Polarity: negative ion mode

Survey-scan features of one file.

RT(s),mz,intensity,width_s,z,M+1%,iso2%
1076,454.769,2.2e1,8,-,-,-
1076,903.462,1.7e1,9,-,-,-
1077,387.795,2.7e1,7,-,-,-
1077,451.790,2.5e1,5,-,-,-
1077,456.759,2.2e1,11,-,-,-
1078,833.530,2.8e1,11,-,-,-
1078,586.687,2.7e1,7,-,-,-
1078,528.683,2.1e1,10,-,-,-
1080,470.783,2.0e1,8,-,-,-
1080,142.898,1.7e1,12,-,-,-
1081,340.857,2.3e1,9,-,-,-
1081,676.585,2.1e1,4,-,-,-
1081,832.461,1.5e1,9,-,-,-
1082,495.686,2.4e1,11,-,-,-
1082,786.518,2.0e1,8,-,-,-
1083,216.826,3.0e1,6,-,-,-
1083,335.760,2.5e1,7,-,-,-
1083,261.828,1.8e1,7,-,-,-
1084,402.724,2.9e1,6,-,-,-
1084,233.820,2.3e1,6,-,-,-
1084,188.889,2.3e1,20,-,-,-
1084,187.889,2.3e1,14,-,-,-
1084,492.692,2.1e1,10,-,-,-
1084,145.898,2.0e1,15,-,-,-
1084,331.755,1.7e1,7,-,-,-
1085,562.627,3.2e1,7,-,-,-
1085,404.714,3.0e1,7,-,-,-
1085,249.815,2.4e1,9,-,-,-
1085,184.891,2.0e1,20,-,-,-
1085,192.889,1.5e1,6,-,-,-
1086,299.787,2.9e1,14,-,-,-
1086,143.899,2.7e1,48,-,-,-
1086,444.696,2.6e1,6,-,-,-
1086,592.577,2.1e1,9,-,-,-
1086,355.722,1.9e1,6,-,-,-
1086,504.603,1.6e1,8,-,-,-
1086,186.887,1.5e1,7,-,-,-
1087,215.828,2.9e1,17,-,-,-
1087,357.715,2.6e1,10,-,-,-
1087,443.691,1.7e1,8,-,-,-
1088,140.901,2.4e1,23,-,-,-
1088,263.831,2.2e1,10,-,-,-
1088,260.824,2.2e1,17,-,-,-
1088,516.651,1.4e1,6,-,-,-
1089,356.722,2.5e1,11,-,-,-
1089,433.657,1.6e1,10,-,-,-
1089,680.602,1.5e1,8,-,-,-
1090,310.785,2.9e1,12,-,-,-
1090,298.797,2.3e1,5,-,-,-
1090,365.713,2.3e1,7,-,-,-
1090,407.710,1.8e1,8,-,-,-
1091,247.808,1.4e1,8,-,-,-
1091,438.693,1.3e1,9,-,-,-
1092,332.768,1.5e1,7,-,-,-
1093,717.558,2.0e1,6,-,-,-
1093,309.782,1.8e1,7,-,-,-
1093,516.606,1.4e1,9,-,-,-
1093,476.650,1.3e1,11,-,-,-
1094,452.676,2.9e1,7,-,-,-
1094,596.569,2.0e1,9,-,-,-
1094,504.681,1.1e1,13,-,-,-
1095,683.596,1.3e1,8,-,-,-
1096,712.541,2.5e1,8,-,-,-
1096,400.711,1.4e1,11,-,-,-
1096,366.719,1.3e1,8,-,-,-
1097,145.902,1.5e1,20,-,-,-
1098,362.719,2.7e1,12,-,-,-
1098,517.615,1.7e1,5,-,-,-
1098,524.651,1.7e1,7,-,-,-
1098,492.669,1.4e1,6,-,-,-
1099,590.570,1.6e1,11,-,-,-
1099,439.685,1.1e1,7,-,-,-
1100,594.563,1.1e1,12,-,-,-
1101,247.944,2.1e1,8,-,-,-
1101,363.712,2.0e1,6,-,-,-
1102,444.686,1.6e1,10,-,-,-
1102,562.634,1.2e1,8,-,-,-
1102,270.864,8.1e0,8,-,-,-
1103,535.712,1.3e1,6,-,-,-
1103,701.521,1.1e1,8,-,-,-
1104,192.890,1.0e1,6,-,-,-
1105,685.586,1.1e1,7,-,-,-
1105,598.571,9.9e0,13,-,-,-
1105,549.612,9.1e0,8,-,-,-
1106,103.924,9.1e0,15,-,-,-
1106,297.810,8.1e0,12,-,-,-
1107,190.889,2.2e1,21,-,-,-
1107,116.926,6.1e0,9,-,-,-
1108,352.864,2.7e1,9,-,-,-
1108,247.939,2.3e1,45,-,-,-
1108,103.920,1.3e1,16,-,-,-
1108,217.861,1.1e1,7,-,-,-
1109,216.829,1.7e1,15,-,-,-
1109,298.792,1.6e1,11,-,-,-
1110,300.791,2.7e1,14,-,-,-
1110,137.010,2.2e1,59,-,-,-
1111,299.793,2.0e1,23,-,-,-
1111,144.898,1.6e1,28,-,-,-
1111,358.719,1.5e1,10,-,-,-
1111,261.827,1.3e1,27,-,-,-
1111,404.713,9.1e0,12,-,-,-
1111,512.609,7.1e0,8,-,-,-
1112,390.824,1.8e1,14,-,-,-
1112,347.879,5.9e0,5,-,-,-
1112,590.644,5.1e0,5,-,-,-
1114,157.934,5.1e0,9,-,-,-
1115,145.897,1.7e1,13,-,-,-
1115,257.832,1.3e1,18,-,-,-
1115,187.888,9.1e0,5,-,-,-
1115,239.899,6.1e0,6,-,-,-
1117,214.827,1.1e1,10,-,-,-
1117,433.687,8.1e0,8,-,-,-
1117,597.584,7.1e0,5,-,-,-
1117,312.790,6.1e0,9,-,-,-
1120,144.904,1.8e1,8,-,-,-
1121,146.900,2.8e1,20,-,-,-
1121,535.728,1.0e1,7,-,-,-
1121,303.875,4.1e0,8,-,-,-
1122,391.835,1.0e1,5,-,-,-
1122,438.674,6.1e0,9,-,-,-
1123,301.782,1.3e1,9,-,-,-
1123,825.474,5.1e0,12,-,-,-
1124,307.787,3.0e1,13,-,-,-
1125,260.821,1.1e1,6,-,-,-
1125,249.814,1.0e1,9,-,-,-
1125,620.558,4.1e0,11,-,-,-
1126,394.831,1.7e1,19,-,-,-
1129,360.720,1.5e1,12,-,-,-
1130,660.522,6.1e0,10,-,-,-
1131,218.826,1.4e1,6,-,-,-
1131,184.889,1.1e1,12,-,-,-
1131,452.683,9.8e0,13,-,-,-
1132,247.935,1.8e1,13,-,-,-
1132,220.830,1.1e1,7,-,-,-
1132,243.821,8.5e0,6,-,-,-
1132,368.722,7.1e0,8,-,-,-
1132,488.696,6.1e0,4,-,-,-
1132,608.608,5.3e0,7,-,-,-
1132,703.549,4.1e0,10,-,-,-
1133,301.790,2.4e1,7,-,-,-
1133,300.791,2.2e1,6,-,-,-
1133,319.757,7.1e0,10,-,-,-
1133,115.921,5.1e0,8,-,-,-
1134,308.787,2.8e1,15,-,-,-
1134,303.787,2.5e1,9,-,-,-
1134,307.794,2.2e1,12,-,-,-
1134,140.899,1.2e1,43,-,-,-
1134,214.826,9.1e0,6,-,-,-
1134,467.764,7.1e0,7,-,-,-
1135,145.899,1.2e1,9,-,-,-
1136,306.788,2.9e1,5,-,-,-
1136,659.618,3.0e0,10,-,-,-
1137,392.837,1.7e1,15,-,-,-
1137,220.834,1.4e1,6,-,-,-
1137,410.734,7.1e0,11,-,-,-
1137,112.986,3.0e0,8,-,-,-
1138,299.795,2.0e1,11,-,-,-
1138,190.890,1.5e1,8,-,-,-
1138,142.895,9.8e0,5,-,-,-
1138,297.802,8.1e0,12,-,-,-
1138,262.819,8.1e0,14,-,-,-
1139,103.921,8.1e0,18,-,-,-
1139,538.714,6.1e0,9,-,-,-
1139,584.604,5.1e0,12,-,-,-
1140,754.494,4.1e0,5,-,-,-
1141,320.755,8.8e0,11,-,-,-
1141,388.817,8.1e0,10,-,-,-
1142,362.721,1.3e1,9,-,-,-
1142,355.725,9.1e0,7,-,-,-
1142,386.839,6.1e0,15,-,-,-
1143,247.940,3.0e1,18,-,-,-
1144,392.827,1.6e1,15,-,-,-
1144,102.943,1.4e1,8,-,-,-
1144,391.837,1.2e1,9,-,-,-
1144,304.871,1.0e1,9,-,-,-
1144,568.748,7.0e0,9,-,-,-
1146,300.792,2.0e1,4,-,-,-
1146,298.792,1.6e1,13,-,-,-
1146,316.876,9.1e0,5,-,-,-
1146,240.874,8.8e0,7,-,-,-
1146,367.766,5.1e0,9,-,-,-
1147,148.902,1.0e1,12,-,-,-
1147,222.829,8.1e0,10,-,-,-
1147,445.707,5.7e0,5,-,-,-
1147,322.742,5.1e0,16,-,-,-
1147,501.610,4.1e0,6,-,-,-
1148,307.857,1.0e1,11,-,-,-
1149,377.735,6.1e0,7,-,-,-
1150,360.711,1.1e1,11,-,-,-
1150,389.825,7.7e0,9,-,-,-
1150,675.553,5.1e0,7,-,-,-
1151,216.829,8.1e0,7,-,-,-
1151,321.757,6.9e0,8,-,-,-
1152,538.705,6.3e0,8,-,-,-
1152,115.919,5.1e0,11,-,-,-
1153,246.814,6.1e0,8,-,-,-
1156,357.725,8.1e0,10,-,-,-
1156,237.864,5.1e0,7,-,-,-
1157,393.837,1.1e1,9,-,-,-
1157,145.896,1.0e1,8,-,-,-
1157,429.798,8.1e0,9,-,-,-
1157,262.817,6.1e0,10,-,-,-
1158,307.791,1.8e1,8,-,-,-
1158,142.898,9.1e0,14,-,-,-
1160,308.877,9.0e0,9,-,-,-
1160,240.872,8.6e0,5,-,-,-
1160,116.929,7.1e0,8,-,-,-
1160,366.720,6.1e0,6,-,-,-
1160,443.689,6.1e0,10,-,-,-
1160,291.758,4.1e0,6,-,-,-
1160,636.530,3.0e0,7,-,-,-
1161,247.820,8.1e0,9,-,-,-
1161,296.785,7.6e0,8,-,-,-
1163,538.710,1.1e1,7,-,-,-
1166,679.630,6.1e0,5,-,-,-
